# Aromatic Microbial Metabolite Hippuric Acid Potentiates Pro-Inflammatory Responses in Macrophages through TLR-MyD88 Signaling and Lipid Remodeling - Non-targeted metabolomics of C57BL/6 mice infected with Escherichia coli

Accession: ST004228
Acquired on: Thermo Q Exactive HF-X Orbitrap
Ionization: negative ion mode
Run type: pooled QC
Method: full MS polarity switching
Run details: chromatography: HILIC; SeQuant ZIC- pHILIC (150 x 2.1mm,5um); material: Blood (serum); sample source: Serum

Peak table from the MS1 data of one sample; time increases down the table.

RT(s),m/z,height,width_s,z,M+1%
76,627.5007,8.2e5,7,-,-
76,363.1817,7.2e5,15,-,-
76,421.3327,7.1e5,4,-,-
76,397.2268,6.9e5,7,-,-
77,355.2645,2.7e6,6,-,-
77,70.8171,2.7e6,8,-,-
77,344.1537,2.6e6,6,-,-
77,311.2955,2.2e6,7,-,-
77,297.1529,2.1e6,9,-,-
77,332.2677,2.1e6,6,-,-
77,209.1548,1.7e6,8,-,-
77,81.8092,1.7e6,7,-,-
77,210.1627,1.6e6,9,-,-
77,315.2332,1.5e6,8,-,-
77,335.0596,1.5e6,6,-,-
77,232.1759,1.4e6,9,-,-
77,535.4737,1.4e6,11,-,-
77,357.2803,1.3e6,10,-,-
77,231.1679,1.2e6,9,-,-
77,349.2751,1.0e6,10,-,-
77,75.8093,9.1e5,8,-,-
77,325.2175,8.7e5,11,-,-
77,562.4932,8.5e5,8,-,-
77,75.8098,7.8e5,6,-,-
77,447.1343,7.7e5,8,-,-
77,419.3172,7.2e5,6,-,-
77,71.0682,5.8e5,8,-,-
79,249.1864,4.2e6,8,-,-
79,275.2021,3.8e6,8,1,16
79,239.2018,2.1e6,10,-,-
79,70.5638,2.0e6,8,-,-
79,345.2437,2.0e6,7,-,-
79,247.1705,1.8e6,6,-,-
79,70.0600,1.5e6,8,-,-
79,70.5645,1.5e6,8,-,-
79,251.1292,1.5e6,15,-,-
79,233.1838,1.4e6,10,-,-
79,375.0343,1.2e6,13,-,-
79,561.4898,1.1e6,11,-,-
79,537.4893,1.0e6,4,-,-
79,69.3053,8.9e5,9,-,-
79,66.9430,8.8e5,7,-,-
79,279.8805,8.6e5,7,-,-
79,69.3058,8.5e5,9,-,-
79,507.2730,7.9e5,7,-,-
79,272.2313,7.9e5,9,-,-
79,467.3745,6.9e5,11,-,-
79,247.1991,6.9e5,9,-,-
79,535.2670,6.8e5,11,-,-
79,194.1312,6.8e5,9,-,-
79,79.8080,6.2e5,4,-,-
80,321.2436,3.0e6,8,-,-
80,211.1705,2.5e6,7,-,-
80,221.1548,2.4e6,8,-,-
80,299.2592,2.3e6,9,-,-
80,195.1390,2.2e6,8,-,-
80,293.1758,2.0e6,6,-,-
80,293.2126,1.6e6,9,-,-
80,301.0155,1.3e6,18,-,-
80,291.6263,1.2e6,10,-,-
80,265.1448,1.1e6,4,-,-
80,282.6268,1.0e6,4,-,-
80,70.0606,1.0e6,8,-,-
80,280.5965,7.7e5,11,-,-
80,66.7084,7.0e5,6,-,-
80,265.1807,5.9e5,12,-,-
80,325.2383,5.0e5,12,-,-
81,213.1861,2.6e6,7,-,-
81,279.1968,1.1e6,13,-,-
81,240.1605,8.8e5,4,-,-
81,250.1453,8.4e5,16,-,-
82,213.1497,3.5e6,7,-,-
82,149.0094,2.7e6,4,-,-
82,314.0780,2.3e6,7,-,-
82,215.1653,2.2e6,6,-,-
82,209.1184,2.0e6,7,-,-
82,335.2231,1.5e6,7,-,-
82,185.1547,1.4e6,6,-,-
82,496.2742,1.4e6,10,1,45
82,248.0802,1.3e6,11,-,-
82,163.1129,1.1e6,73,-,-
82,429.3012,8.8e5,7,-,-
82,711.4235,8.6e5,7,-,-
83,240.0594,3.2e6,12,-,-
83,313.2385,2.2e6,8,-,-
83,241.0567,2.1e6,16,-,-
83,166.0404,2.0e6,7,-,-
83,225.0253,1.7e6,8,-,-
83,187.1339,1.6e6,8,-,-
83,77.2715,1.3e6,4,-,-
83,243.1967,1.1e6,18,-,-
83,315.0755,1.1e6,9,-,-
83,77.2722,1.1e6,4,-,-
83,185.1183,1.0e6,22,-,-
83,298.0467,9.5e5,15,-,-
83,547.2664,6.7e5,6,-,-
83,353.2336,5.8e5,13,-,-
83,531.3003,4.8e5,7,-,-
83,196.0252,4.2e5,36,-,-
84,253.1448,3.7e6,7,1,14
84,447.0644,3.0e6,9,1,25
84,224.0281,2.5e6,13,-,-
84,371.0661,2.3e6,8,1,15
84,169.1234,1.9e6,8,-,-
84,183.1390,1.6e6,7,-,-
84,419.2935,1.5e6,9,-,-
84,507.0311,1.2e6,8,-,-
84,357.0141,1.2e6,11,-,-
84,93.0013,1.1e6,8,-,-
84,156.1155,9.9e5,6,-,-
84,521.0833,9.6e5,6,-,-
84,431.0328,7.4e5,10,-,-
84,581.0508,7.1e5,3,-,-
84,282.9952,6.2e5,12,-,-
84,226.1449,5.1e5,9,-,-
84,288.7405,4.8e5,11,-,-
84,183.1027,3.8e5,36,-,-
84,266.7269,3.5e5,6,-,-
85,112.9856,3.6e6,27,-,-
85,291.1966,2.5e6,16,1,15
85,221.0821,1.1e6,7,-,-
85,167.1077,6.6e5,8,-,-
85,271.1919,5.1e5,10,-,-
85,257.1760,4.8e5,19,-,-
85,173.1183,3.1e5,17,-,-
85,70.0608,2.1e5,10,-,-
85,417.3014,2.1e5,9,-,-
86,866.5574,3.2e6,17,1,53
86,374.2451,2.7e6,18,1,19
86,311.2230,2.0e6,11,1,22
86,844.5737,1.7e6,17,1,45
86,349.2384,1.2e6,7,-,-
86,449.3040,1.1e6,8,-,-
86,870.5886,1.0e6,17,1,55
86,224.0317,7.3e5,13,-,-
86,840.5416,5.2e5,16,-,-
86,474.2867,5.0e5,8,-,-
86,427.1721,4.8e5,4,-,-
86,895.5919,4.2e5,15,-,-
87,155.1077,3.7e6,7,2,12
87,846.5887,2.9e6,17,1,34
87,842.5572,2.6e6,18,1,42
87,433.0123,8.6e5,18,-,-
87,697.4827,8.2e5,17,1,66
87,756.5565,7.1e5,16,-,-
87,568.2688,6.2e5,21,-,-
87,187.0888,4.1e5,16,-,-
87,420.2970,3.6e5,12,-,-
87,253.1812,3.6e5,13,-,-
87,393.1924,2.9e5,13,-,-
87,501.3954,2.8e5,9,-,-
87,254.0500,2.7e5,4,-,-
87,301.1662,2.2e5,15,-,-
89,255.2262,2.3e6,16,-,-
89,279.1240,1.1e6,12,-,-
89,200.1293,1.0e6,7,-,-
89,240.0632,9.8e5,13,-,-
89,327.2283,4.7e5,13,-,-
89,375.0249,4.0e5,16,-,-
89,270.1713,3.4e5,16,-,-
89,391.1767,3.1e5,11,-,-
89,239.1289,3.1e5,19,-,-
90,198.1136,4.4e5,7,-,-
90,369.2285,4.1e5,18,-,-
90,235.1342,2.4e5,15,-,-
91,619.2899,3.5e6,19,1,27
91,361.2022,1.4e6,11,-,-
91,154.0999,7.8e5,17,-,-
91,389.2700,7.6e5,21,-,-
91,309.2075,7.5e5,17,-,-
91,301.0234,6.9e5,18,-,-
91,544.2688,5.5e5,13,-,-
91,457.3328,4.5e5,28,-,-
91,326.1878,4.3e5,7,-,-
91,333.2074,4.1e5,30,-,-
91,243.1240,3.7e5,23,-,-
91,361.2385,3.7e5,4,-,-
91,149.1076,2.9e5,9,-,-
91,241.1447,2.7e5,7,-,-
91,264.1606,2.7e5,11,-,-
91,257.1395,2.5e5,16,-,-
92,159.1026,1.3e6,18,-,-
92,300.0259,8.3e5,21,-,-
92,282.2485,6.1e5,11,-,-
92,233.1549,5.4e5,30,-,-
92,595.2900,4.8e5,18,-,-
92,229.1446,3.5e5,18,-,-
92,764.5655,3.5e5,15,-,-
92,312.1722,3.4e5,8,-,-
92,229.2085,3.4e5,4,-,-
93,219.1755,4.2e6,186,-,-
93,129.0920,2.5e6,22,-,-
93,142.0999,2.1e6,16,-,-
93,242.1765,7.5e5,15,-,-
93,358.9935,6.1e5,15,-,-
93,142.6016,5.7e5,6,-,-
93,301.0059,4.5e5,28,-,-
93,225.1134,4.5e5,19,-,-
94,167.0377,1.2e6,19,-,-
94,239.1402,8.6e5,37,-,-
94,333.0076,3.5e5,15,-,-
94,515.2696,2.9e5,15,-,-
95,821.5767,6.3e5,20,-,-
95,671.4675,3.9e5,16,-,-
95,514.2659,3.7e5,12,-,-
95,307.1919,2.5e5,13,-,-
96,337.0391,7.5e5,17,-,-
96,107.0502,7.1e5,19,-,-
96,377.0040,4.0e5,10,-,-
96,699.4961,3.6e5,15,-,-
96,238.1088,3.4e5,16,-,-
96,193.0871,3.1e5,17,-,-
96,297.2073,3.0e5,25,-,-
96,336.3274,2.9e5,16,-,-
96,227.0927,2.6e5,9,-,-
96,295.1552,2.6e5,12,-,-
98,199.1341,4.1e5,20,-,-
98,892.5734,2.9e5,6,-,-
98,283.1550,2.8e5,12,-,-
98,311.1865,2.3e5,7,-,-
99,362.2057,2.4e5,7,-,-
100,317.1609,2.3e5,6,-,-
101,285.2072,1.4e6,19,-,-
101,153.0193,1.2e6,17,-,-
101,152.9957,1.1e6,4,-,-
101,763.5621,5.7e5,21,-,-
101,169.0870,4.4e5,38,-,-
101,518.2885,2.8e5,19,-,-
102,281.2576,7.2e5,17,-,-
102,279.2420,5.7e5,7,-,-
102,148.0999,3.5e5,15,-,-
102,188.0717,3.2e5,9,-,-
102,68.9957,3.0e5,10,-,-
103,526.2949,3.6e5,19,-,-
103,598.3162,3.1e5,13,-,-
103,599.3206,2.8e5,9,-,-
104,405.2650,2.9e6,25,1,30
104,283.1915,8.9e5,17,-,-
104,99.0451,8.2e5,28,-,-
104,186.1136,5.5e5,22,-,-
104,199.0977,3.8e5,13,-,-
104,514.3073,3.6e5,10,-,-
104,407.0070,2.9e5,15,-,-
104,147.0921,2.9e5,10,-,-
105,478.2943,2.3e6,20,1,31
105,173.9947,1.4e6,20,-,-
105,171.1027,1.1e6,29,-,-
105,174.9872,1.0e6,18,-,-
105,498.2632,9.9e5,17,-,-
105,155.0714,8.8e5,23,-,-
105,447.2885,5.2e5,17,-,-
105,502.2948,4.8e5,19,-,-
105,128.5740,4.4e5,19,-,-
105,141.5938,4.2e5,11,-,-
105,269.1397,3.5e5,26,-,-
105,436.2834,3.4e5,13,-,-
105,598.3735,2.9e5,13,-,-
105,227.1291,2.9e5,34,-,-
105,69.8156,2.2e5,17,-,-
106,115.0764,4.1e6,23,-,-
106,78.9590,3.9e6,7,-,-
106,480.3100,2.6e6,19,1,23
106,152.9957,2.6e6,6,-,-
106,507.2521,1.9e6,18,-,-
106,182.0459,1.5e6,18,-,-
106,484.2599,1.3e6,17,-,-
106,494.2658,8.6e5,18,1,28
106,296.0995,7.1e5,19,-,-
106,302.9850,5.7e5,18,-,-
106,113.0607,5.4e5,22,-,-
106,128.5725,5.1e5,18,-,-
106,536.2790,4.9e5,17,-,-
106,331.1917,4.5e5,18,-,-
106,449.2677,4.4e5,19,-,-
106,610.3734,3.5e5,18,-,-
106,146.0908,3.4e5,19,-,-
106,513.2264,3.0e5,9,-,-
106,255.2442,3.0e5,12,-,-
106,295.1916,2.5e5,10,-,-
106,67.1494,2.3e5,13,-,-
108,452.2787,3.7e6,17,1,23
108,492.3101,3.5e6,17,1,24
108,606.3432,3.3e6,18,1,39
108,542.3259,2.9e6,17,1,26
108,566.3260,2.5e6,18,1,33
108,508.2600,1.3e6,18,1,28
108,117.0709,1.0e6,10,-,-
108,185.0819,8.1e5,23,-,-
108,87.0087,4.1e5,27,-,-
108,506.3255,3.4e5,12,-,-
108,537.2822,3.3e5,15,-,-
108,564.3102,2.7e5,9,-,-
108,67.1488,2.6e5,15,-,-
108,145.0870,2.1e5,13,-,-
109,483.2522,2.2e6,19,-,-
109,141.0921,1.6e6,16,-,-
109,300.1817,8.7e5,10,-,-
109,540.3104,6.9e5,11,1,31
109,544.3420,6.6e5,12,-,-
109,508.3412,6.3e5,17,-,-
109,145.0829,6.0e5,16,-,-
109,279.2260,5.5e5,8,-,-
109,608.3585,5.4e5,15,-,-
109,137.0240,5.0e5,10,-,-
109,181.0272,4.4e5,16,-,-
109,105.0376,4.3e5,13,-,-
109,241.1084,4.2e5,22,-,-
109,271.1918,3.7e5,15,-,-
109,574.3160,3.4e5,13,-,-
109,109.0294,3.4e5,15,-,-
109,109.3182,2.5e5,12,-,-
109,65.0416,2.5e5,9,-,-
109,474.2627,2.5e5,11,-,-
109,152.9918,2.3e5,9,-,-
110,461.2684,4.0e6,18,1,20
110,520.3415,3.1e6,16,1,30
110,602.3111,1.9e6,16,1,32
110,496.2816,1.6e6,18,1,33
110,345.2073,1.5e6,19,1,32
110,559.3344,8.2e5,15,-,-
110,512.2789,7.1e5,17,-,-
110,485.2677,6.1e5,17,-,-
110,147.0663,5.7e5,12,-,-
110,135.0921,5.5e5,8,-,-
110,564.3314,5.4e5,18,-,-
110,145.0848,4.8e5,15,-,-
110,163.0401,4.7e5,19,-,-
110,566.3467,4.2e5,12,-,-
110,486.2753,4.1e5,15,-,-
110,267.1240,3.8e5,19,-,-
110,420.2605,3.5e5,11,-,-
110,491.2421,3.3e5,12,-,-
110,478.2847,3.2e5,13,-,-
110,349.1424,3.2e5,10,-,-
110,133.0582,2.8e5,13,-,-
110,178.5811,2.8e5,11,-,-
110,177.0921,2.6e5,17,-,-
110,139.3338,2.5e5,10,-,-
110,146.0925,2.4e5,19,-,-
110,145.5870,2.2e5,11,-,-
110,516.2498,2.1e5,11,-,-
110,109.3191,2.1e5,4,-,-
111,377.2700,2.3e6,12,1,26
111,504.3104,6.9e5,13,-,-
111,170.0823,6.2e5,15,-,-
111,281.2591,5.4e5,13,-,-
111,431.2201,5.2e5,15,-,-
111,140.0842,5.0e5,7,-,-
111,137.0008,4.6e5,15,-,-
111,520.3314,4.0e5,12,-,-
111,358.1698,4.0e5,7,-,-
111,116.0797,4.0e5,8,-,-
111,203.0925,4.0e5,8,-,-
111,568.3262,4.0e5,8,-,-
111,928.5707,3.8e5,8,-,-
111,466.2843,3.7e5,13,-,-
111,163.0166,3.3e5,13,-,-
111,450.2633,2.3e5,11,-,-
112,225.0078,3.3e6,12,-,-
112,131.0712,2.9e6,9,-,-
112,149.0607,2.5e6,9,-,-
112,570.3422,1.5e6,16,1,30
112,202.1085,9.8e5,10,-,-
112,157.0870,9.0e5,13,-,-
112,365.2334,7.9e5,17,1,36
112,254.1164,5.5e5,8,-,-
112,503.3018,4.2e5,10,-,-
112,443.2573,4.2e5,13,-,-
112,108.3103,3.7e5,18,-,-
112,145.3340,2.2e5,9,-,-
112,298.2470,2.1e5,9,-,-
113,180.0193,3.1e6,15,-,-
113,152.9958,3.0e6,10,-,-
113,554.3107,2.7e6,10,1,31
113,490.2945,1.8e6,17,1,28
113,236.0930,1.0e6,7,-,-
113,540.3312,9.9e5,12,-,-
113,550.3160,9.5e5,13,-,-
113,139.0829,8.8e5,12,-,-
113,151.0165,7.3e5,15,-,-
113,139.0846,7.2e5,12,-,-
113,226.0074,5.3e5,16,-,-
113,904.5705,3.7e5,6,-,-
113,227.0046,3.4e5,27,-,-
113,421.2730,3.3e5,15,-,-
113,562.3155,2.8e5,12,-,-
113,199.0976,2.7e5,8,-,-
113,224.1785,2.7e5,8,-,-
114,165.0557,2.2e6,7,-,-
114,419.2573,1.8e6,12,-,-
114,492.2501,1.2e6,16,1,29
114,423.2521,8.8e5,17,1,30
114,455.2209,8.6e5,15,-,-
114,578.3109,7.2e5,12,-,-
114,130.0872,7.0e5,7,-,-
114,542.3109,6.3e5,10,-,-
114,451.2469,6.3e5,12,-,-
114,538.3155,6.2e5,10,-,-
114,542.3470,6.0e5,11,-,-
114,568.3625,5.9e5,17,-,-
